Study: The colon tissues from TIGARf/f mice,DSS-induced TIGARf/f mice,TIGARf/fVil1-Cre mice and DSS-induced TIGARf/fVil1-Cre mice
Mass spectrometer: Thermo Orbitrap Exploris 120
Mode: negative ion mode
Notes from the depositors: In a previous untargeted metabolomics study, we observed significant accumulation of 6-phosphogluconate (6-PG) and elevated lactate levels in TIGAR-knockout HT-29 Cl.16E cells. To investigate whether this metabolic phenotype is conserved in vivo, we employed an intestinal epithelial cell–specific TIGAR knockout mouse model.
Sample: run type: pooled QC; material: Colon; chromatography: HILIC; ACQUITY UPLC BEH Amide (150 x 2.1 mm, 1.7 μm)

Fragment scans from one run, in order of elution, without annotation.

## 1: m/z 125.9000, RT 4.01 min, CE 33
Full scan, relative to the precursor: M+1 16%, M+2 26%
55.2036:22 55.8524:20 60.1137:20 62.8566:20 125.9000:999

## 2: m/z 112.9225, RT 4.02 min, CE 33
68.9958:999 112.9224:65

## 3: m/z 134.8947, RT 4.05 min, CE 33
66.0098:143 83.0366:11 92.0255:26 93.0206:73 99.9260:28 108.0317:103 134.8945:999

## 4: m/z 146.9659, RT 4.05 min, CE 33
61.9884:999 146.9661:119

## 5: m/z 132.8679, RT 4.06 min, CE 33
58.9064:6 106.9462:6 132.8680:999

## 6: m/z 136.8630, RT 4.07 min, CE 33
66.0097:22 93.0347:31 93.0461:22 94.9809:42 136.8629:999

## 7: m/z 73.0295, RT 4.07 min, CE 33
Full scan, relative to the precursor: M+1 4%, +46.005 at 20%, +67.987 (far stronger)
65.9319:27 69.0252:22 73.0295:999

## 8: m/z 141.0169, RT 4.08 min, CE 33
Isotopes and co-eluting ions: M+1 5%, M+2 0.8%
59.0139:999 141.0170:96

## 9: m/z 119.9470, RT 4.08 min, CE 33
61.9883:999 66.0098:157 93.0206:995 119.9467:193

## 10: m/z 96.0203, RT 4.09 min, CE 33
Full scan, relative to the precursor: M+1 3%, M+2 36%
73.3289:11 75.1995:11 96.0204:999

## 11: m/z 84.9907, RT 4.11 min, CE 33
57.9934:999

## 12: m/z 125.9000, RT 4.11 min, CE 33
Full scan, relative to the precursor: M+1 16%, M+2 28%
59.0138:21 125.8998:999

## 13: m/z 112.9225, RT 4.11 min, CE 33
68.9958:999 112.9224:73

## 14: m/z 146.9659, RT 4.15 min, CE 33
61.9883:999 146.9659:116

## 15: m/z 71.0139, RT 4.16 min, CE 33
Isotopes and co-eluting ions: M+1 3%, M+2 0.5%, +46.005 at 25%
53.0033:20 71.0139:999

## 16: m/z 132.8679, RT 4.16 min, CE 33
132.0678:6 132.8679:999 132.9009:17 133.0155:11 133.0283:40 133.0395:38 133.0510:10

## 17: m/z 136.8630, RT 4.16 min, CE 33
93.0347:30 94.9803:15 136.8628:999

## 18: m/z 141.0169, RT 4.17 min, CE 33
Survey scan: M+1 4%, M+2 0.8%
59.0138:999 141.0170:93

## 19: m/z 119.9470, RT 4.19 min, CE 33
61.9883:999 66.0098:139 93.0206:885 119.9468:206

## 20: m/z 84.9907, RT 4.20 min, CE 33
57.9935:125 62.0176:22 84.9909:999

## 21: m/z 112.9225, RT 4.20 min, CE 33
68.9958:999 85.0296:43 112.9225:81

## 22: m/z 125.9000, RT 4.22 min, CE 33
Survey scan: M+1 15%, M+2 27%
56.1949:21 71.1369:23 125.9000:999

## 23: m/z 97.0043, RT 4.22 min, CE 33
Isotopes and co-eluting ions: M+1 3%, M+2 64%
56.9175:64 97.0044:999

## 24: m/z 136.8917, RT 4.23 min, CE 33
93.0346:44 94.9808:55 99.9257:37 136.8917:999

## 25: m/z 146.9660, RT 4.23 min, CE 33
61.9884:999 146.9661:107

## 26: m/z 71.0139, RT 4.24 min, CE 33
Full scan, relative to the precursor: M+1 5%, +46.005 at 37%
71.0139:999 71.0961:47

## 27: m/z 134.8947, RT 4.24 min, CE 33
65.0145:10 66.0097:123 92.0256:16 93.0206:59 99.9259:30 108.0316:86 134.8944:999

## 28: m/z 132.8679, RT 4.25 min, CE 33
65.0147:6 95.0258:5 132.8679:999

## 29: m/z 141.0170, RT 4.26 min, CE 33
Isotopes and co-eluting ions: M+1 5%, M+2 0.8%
59.0138:999 141.0169:105

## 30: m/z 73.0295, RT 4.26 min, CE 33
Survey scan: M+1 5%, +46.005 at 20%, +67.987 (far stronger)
52.8157:28 73.0296:999
